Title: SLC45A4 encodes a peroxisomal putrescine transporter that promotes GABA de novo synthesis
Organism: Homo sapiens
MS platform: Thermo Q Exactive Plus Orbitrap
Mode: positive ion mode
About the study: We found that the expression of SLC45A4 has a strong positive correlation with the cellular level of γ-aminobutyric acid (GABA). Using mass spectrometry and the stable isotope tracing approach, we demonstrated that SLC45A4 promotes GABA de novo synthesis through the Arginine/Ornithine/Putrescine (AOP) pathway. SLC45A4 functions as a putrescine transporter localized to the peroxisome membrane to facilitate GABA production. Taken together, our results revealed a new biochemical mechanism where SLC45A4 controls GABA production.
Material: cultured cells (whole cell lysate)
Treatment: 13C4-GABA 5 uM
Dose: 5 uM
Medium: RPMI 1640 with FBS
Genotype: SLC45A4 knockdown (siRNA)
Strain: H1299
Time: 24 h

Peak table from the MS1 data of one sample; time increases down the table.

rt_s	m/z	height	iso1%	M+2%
458	420.970	4.9e4	-	-
458	225.029	5.4e4	-	-
459	338.967	1.3e5	-	-
460	379.994	5.5e4	-	-
460	254.996	3.1e4	-	-
460	340.995	4.4e4	-	-
462	295.158	3.7e4	-	-
462	213.970	3.2e4	-	-
462	138.091	3.7e4	-	-
463	174.103	4.5e4	-	-
463	259.154	4.2e4	-	-
463	349.029	4.1e4	-	-
464	356.054	9.0e4	-	-
464	273.045	6.2e4	-	-
464	258.170	3.4e4	-	-
464	139.123	1.9e5	-	-
464	226.049	1.5e5	-	-
464	191.040	1.3e5	-	-
464	251.048	5.0e4	-	-
465	89.076	1.3e5	-	-
465	267.026	1.2e5	-	-
465	235.086	3.3e4	-	-
465	275.055	3.2e4	-	-
465	258.074	9.0e4	-	-
465	191.164	3.7e4	-	-
465	316.227	3.5e4	-	-
465	442.103	3.5e4	-	-
465	179.128	3.1e4	-	-
466	197.059	7.9e4	-	-
466	85.048	5.6e4	-	-
466	238.201	4.0e4	-	-
466	449.127	4.0e4	-	-
466	175.119	4.1e4	-	-
466	337.111	3.7e4	-	-
466	315.078	3.5e4	-	-
466	89.076	1.9e5	-	-
466	351.159	1.3e5	-	-
466	360.099	1.2e5	-	-
466	288.289	9.6e4	-	-
466	91.077	7.8e4	-	-
466	267.076	4.8e4	-	-
466	234.078	4.5e4	-	-
466	286.248	4.4e4	-	-
466	327.851	3.7e4	-	-
466	539.191	4.1e4	-	-
466	137.076	3.9e4	-	-
466	134.075	3.4e4	-	-
466	290.025	3.2e4	-	-
467	152.098	1.8e5	-	-
467	205.129	1.1e5	-	-
467	157.067	7.4e4	-	-
467	532.165	5.2e4	-	-
467	187.030	5.2e4	-	-
467	512.187	4.2e4	-	-
467	170.055	3.8e4	-	-
467	331.092	3.8e4	-	-
467	253.073	3.1e4	-	-
467	194.056	2.0e5	-	-
467	148.073	1.5e5	-	-
467	171.076	1.3e5	-	-
467	245.044	1.1e5	-	-
467	159.076	3.6e4	-	-
467	89.076	2.4e5	-	-
467	491.212	1.6e5	-	-
467	151.048	1.3e5	-	-
467	174.071	1.0e5	-	-
467	87.054	8.7e4	-	-
467	366.118	7.5e4	-	-
467	527.695	6.5e4	-	-
467	373.141	5.3e4	-	-
467	541.194	5.2e4	-	-
467	710.251	4.7e4	-	-
467	339.121	4.3e4	-	-
467	193.049	4.2e4	-	-
467	530.702	4.1e4	-	-
467	300.170	3.9e4	-	-
467	321.146	3.7e4	-	-
467	622.713	3.6e4	-	-
467	215.157	3.3e4	-	-
467	519.710	3.3e4	-	-
468	535.176	1.2e5	48	-
468	232.069	9.8e4	-	-
468	152.032	8.4e4	-	-
468	351.147	7.7e4	-	-
468	214.039	7.3e4	-	-
468	86.057	6.2e4	-	-
468	235.154	5.0e4	-	-
468	350.153	4.8e4	-	-
468	484.186	4.0e4	-	-
468	523.681	3.8e4	-	-
468	531.663	3.2e4	-	-
468	106.093	2.1e5	-	-
468	704.233	3.9e4	-	-
468	528.151	3.2e4	-	-
468	344.136	1.6e5	-	-
468	107.090	1.5e5	-	-
468	73.048	6.5e4	-	-
468	538.689	6.0e4	-	-
468	402.210	4.0e4	-	-
468	273.095	3.9e4	-	-
468	682.251	3.2e4	-	-
469	498.237	2.4e5	18	-
469	322.152	2.0e5	-	-
469	520.221	1.5e5	-	-
469	536.183	1.2e5	-	-
469	497.231	9.8e4	-	-
469	542.201	9.0e4	-	-
469	529.159	7.1e4	-	-
469	191.060	5.6e4	-	-
469	490.205	5.5e4	-	-
469	516.704	5.4e4	-	-
469	482.259	4.6e4	-	-
469	406.131	4.5e4	-	-
469	365.104	4.5e4	-	-
469	538.185	4.4e4	-	-
469	475.234	3.4e4	-	-
469	338.117	2.1e5	-	-
469	513.195	1.2e5	-	-
469	307.196	7.2e4	-	-
469	174.047	7.2e4	-	-
469	157.054	6.6e4	-	-
469	156.108	6.4e4	-	-
469	322.140	5.3e4	-	-
469	524.184	5.0e4	92	-
469	451.150	4.1e4	-	-
469	352.305	3.4e4	-	-
469	237.196	3.4e4	-	-
469	306.263	3.3e4	-	-
469	442.103	3.2e4	-	-
469	274.101	1.8e5	-	-
469	178.088	9.0e4	-	-
469	211.148	7.0e4	-	-
469	519.213	6.6e4	-	-
469	229.067	5.4e4	-	-
469	443.110	4.8e4	-	-
469	527.191	4.5e4	-	-
469	531.205	4.4e4	-	-
469	252.180	3.6e4	-	-
469	526.687	3.3e4	-	-
469	105.062	3.2e4	-	-
470	236.092	1.7e5	-	-
470	328.171	1.3e5	-	-
470	329.165	7.9e4	-	-
470	623.216	5.0e4	-	-
470	157.109	4.2e4	-	-
470	208.154	4.0e4	-	-
470	180.159	3.4e4	-	-
470	337.111	3.3e4	-	-
470	166.107	3.2e4	-	-
470	367.125	2.0e5	-	-
470	251.063	6.6e4	-	-
470	711.258	4.7e4	-	-
470	440.159	4.0e4	-	-
470	689.277	3.9e4	-	-
470	193.061	1.5e5	-	-
471	108.103	6.0e4	-	-
471	217.098	4.9e4	-	-
471	445.382	4.6e4	-	-
471	268.596	3.8e4	-	-
471	275.055	3.2e4	-	-
471	145.134	3.8e4	-	-
471	232.079	3.6e4	-	-
471	196.154	5.7e4	-	-
471	105.068	5.5e4	-	-
471	178.108	4.1e4	-	-
472	134.075	3.3e4	-	-
472	381.253	5.7e4	-	-
473	154.042	6.6e4	-	-
473	310.222	6.3e4	-	-
473	293.096	4.4e4	-	-
473	350.037	3.4e4	-	-
474	335.181	7.1e4	-	-
474	393.043	3.6e4	-	-
474	114.066	3.4e4	-	-
474	268.595	3.4e4	-	-
475	110.060	4.4e4	-	-
475	182.009	3.2e4	-	-
476	241.154	6.4e4	-	-
476	169.133	4.2e4	-	-
476	190.992	3.2e4	-	-
476	134.066	1.7e5	-	-
476	327.851	3.4e4	-	-
476	432.040	7.2e4	-	-
476	391.064	5.3e4	-	-
476	338.070	4.6e4	-	-
476	165.091	3.2e4	-	-
477	301.098	4.6e4	-	-
477	257.099	3.2e4	-	-
477	293.195	4.4e4	-	-
477	385.128	3.8e4	-	-
478	224.128	4.1e4	-	-
478	342.238	4.0e4	-	-
479	323.080	4.5e4	-	-
479	192.048	3.7e4	-	-
480	401.206	1.3e5	-	-
480	444.379	1.2e5	-	-
481	373.175	5.0e4	-	-
481	179.128	3.3e4	-	-
481	208.025	6.6e4	-	-
482	106.050	2.5e5	-	-
483	92.047	4.0e4	-	-
483	324.102	9.1e4	-	-
483	249.051	4.0e4	-	-
485	346.084	6.5e4	-	-
485	271.033	3.4e4	-	-
485	155.042	2.5e5	-	-
485	87.056	2.1e5	-	-
485	171.017	3.7e4	-	-
486	132.102	1.3e5	-	-
486	107.967	3.3e4	-	-
486	365.135	3.8e4	-	-
487	230.007	4.5e4	-	-
487	280.057	3.3e4	-	-
487	87.056	2.2e5	-	-
487	231.028	1.7e5	-	-
487	240.180	3.2e4	-	-
487	303.061	6.2e4	-	-
488	253.060	9.1e4	-	-
488	215.051	7.5e4	-	-
488	116.034	7.3e4	-	-
489	325.043	4.9e4	-	-
489	299.110	3.3e4	-	-
490	177.025	1.4e5	-	-
490	88.040	3.3e4	-	-
490	157.083	3.2e4	-	-
491	134.064	1.2e5	-	-
492	101.060	5.6e4	-	-
492	128.954	5.3e4	-	-
492	337.104	4.7e4	-	-
493	212.034	1.8e5	-	-
493	237.033	5.2e4	-	-
493	160.133	6.4e4	-	-
494	253.010	1.8e5	-	-
494	410.999	6.4e4	-	-
494	335.013	5.3e4	-	-
495	309.282	3.9e4	-	-
496	265.955	3.2e4	-	-
496	370.023	3.8e4	-	-
496	324.274	3.9e4	-	-
498	296.065	4.8e4	-	-
498	428.110	3.3e4	-	-
499	356.078	2.1e5	-	-
499	336.087	3.5e4	-	-
500	514.067	3.3e4	-	-
500	378.059	3.1e4	-	-
500	340.100	3.7e4	-	-
502	184.003	8.2e4	-	-
502	220.081	3.5e4	-	-
503	278.955	3.2e4	-	-
504	224.979	5.0e4	-	-
506	247.004	5.0e4	-	-
506	296.957	4.6e4	-	-
506	337.983	3.7e4	-	-
506	344.227	3.3e4	-	-
507	206.027	9.3e4	-	-
507	298.986	5.2e4	-	-
508	225.029	5.6e4	-	-
508	283.008	3.6e4	-	-
509	457.959	5.2e4	-	-
509	197.992	3.8e4	-	-
509	480.979	4.9e4	-	-
510	239.019	1.1e5	-	-
510	455.980	1.0e5	-	-
510	237.978	3.9e4	-	-
510	379.993	1.6e5	-	-
510	496.956	1.3e5	-	-
510	420.970	1.1e5	-	-
510	281.029	1.1e5	-	-
510	223.008	6.7e4	-	-
510	440.002	6.2e4	-	-
510	322.989	6.2e4	-	-
510	364.016	5.6e4	-	-
510	325.019	5.3e4	-	-
510	414.953	5.2e4	-	-
511	342.976	9.0e4	-	-
511	254.996	8.3e4	-	-
511	240.999	3.4e4	-	-
512	198.989	8.8e4	-	-
512	326.998	3.3e4	-	-
513	323.039	6.6e4	-	-
513	386.278	3.4e4	-	-
513	180.109	4.8e4	-	-
515	238.045	4.0e4	-	-
515	339.059	8.9e4	-	-
515	314.031	5.5e4	-	-
515	361.041	4.2e4	-	-
515	203.052	4.0e4	-	-
515	167.055	3.7e4	-	-
515	152.128	3.2e4	-	-
516	190.071	1.8e5	-	-
516	320.065	1.4e5	-	-
516	279.038	1.1e5	-	-
516	209.090	8.6e4	-	-
516	263.061	4.9e4	-	-
516	443.065	4.7e4	-	-
516	541.032	4.2e4	-	-
516	285.076	2.0e5	-	-
516	269.098	1.1e5	-	-
516	424.070	3.3e4	-	-
517	345.097	1.7e5	15	-
517	116.986	6.4e4	-	-
517	226.073	4.0e4	-	-
517	623.036	3.5e4	-	-
517	367.079	9.6e4	-	-
517	117.114	3.6e4	-	-
518	176.023	3.4e4	-	-
518	214.953	4.2e4	-	-
518	107.071	3.2e4	-	-
519	340.021	3.7e4	-	-
519	202.056	9.3e4	-	-
520	240.002	4.7e4	-	-
520	257.959	3.9e4	-	-
520	301.949	5.9e4	-	-
520	251.069	3.3e4	-	-
520	213.970	8.3e4	-	-
520	358.012	5.1e4	-	-
520	359.991	4.2e4	-	-
520	184.024	3.2e4	-	-
521	340.996	1.9e5	-	-
522	255.980	2.0e5	-	-
522	256.964	7.7e4	-	-
522	227.069	5.0e4	-	-
522	298.994	4.8e4	-	-
522	149.060	1.1e5	-	-
522	299.970	2.1e5	-	-
522	255.028	2.0e5	-	-
522	296.055	1.0e5	-	-
522	177.007	9.6e4	-	-
523	296.005	1.7e5	-	-
523	220.019	4.2e4	-	-
523	389.049	3.2e4	-	-
523	315.049	1.3e5	-	-
523	233.077	9.6e4	-	-
523	274.023	5.2e4	-	-
523	141.998	4.4e4	-	-
523	413.017	3.7e4	-	-
523	297.006	1.6e5	-	-
523	393.973	5.0e4	-	-
523	352.996	4.8e4	-	-
523	282.013	4.7e4	-	-
526	247.166	1.4e5	-	-
526	383.036	4.6e4	-	-
526	365.978	8.3e4	-	-
526	350.000	4.9e4	-	-
526	361.055	1.0e5	-	-
526	289.992	7.9e4	-	-
526	407.004	5.8e4	-	-
526	249.015	4.8e4	-	-
527	309.036	7.6e4	-	-
527	434.015	5.5e4	-	-
527	468.974	4.0e4	-	-
527	266.520	3.9e4	-	-
527	338.507	3.6e4	-	-
527	252.032	7.1e4	-	-
527	741.005	4.0e4	-	-
527	546.055	3.5e4	-	-
527	278.507	4.1e4	-	-
527	392.988	3.7e4	-	-
527	263.087	3.6e4	-	-
528	325.001	1.2e5	-	-
528	299.020	8.0e4	-	-
528	385.022	7.5e4	-	-
528	112.087	3.7e4	-	-
528	259.533	3.4e4	-	-
528	176.084	1.2e5	-	-
528	412.033	9.7e4	-	-
528	352.033	9.5e4	-	-
528	366.028	7.9e4	-	-
528	103.059	7.6e4	-	-
528	252.082	4.7e4	-	-
528	288.058	4.2e4	-	-
528	649.135	4.2e4	-	-
528	306.049	4.2e4	-	-
528	502.081	3.9e4	-	-
528	337.053	3.4e4	-	-
528	317.082	2.0e5	19	13
528	371.007	1.7e5	-	-
528	703.059	7.6e4	-	-
528	540.044	7.3e4	-	-
528	687.093	6.8e4	-	-
528	387.002	6.5e4	-	-
528	850.111	4.6e4	-	-
528	192.057	3.7e4	-	-
528	85.042	3.4e4	-	-
528	591.586	3.3e4	-	-
529	230.050	1.9e5	15	15
529	361.183	1.0e5	-	-
529	211.056	6.1e4	-	-
529	365.105	6.0e4	-	-
529	169.126	3.7e4	-	-
529	173.128	3.2e4	-	-
529	149.057	2.4e5	-	-
529	192.024	2.2e5	-	-
529	155.042	1.4e5	-	-
529	502.097	1.4e5	-	-
529	665.112	1.2e5	-	-
529	431.027	1.1e5	-	-
529	117.066	8.7e4	-	-
529	339.064	7.0e4	-	-
529	186.016	6.2e4	-	-
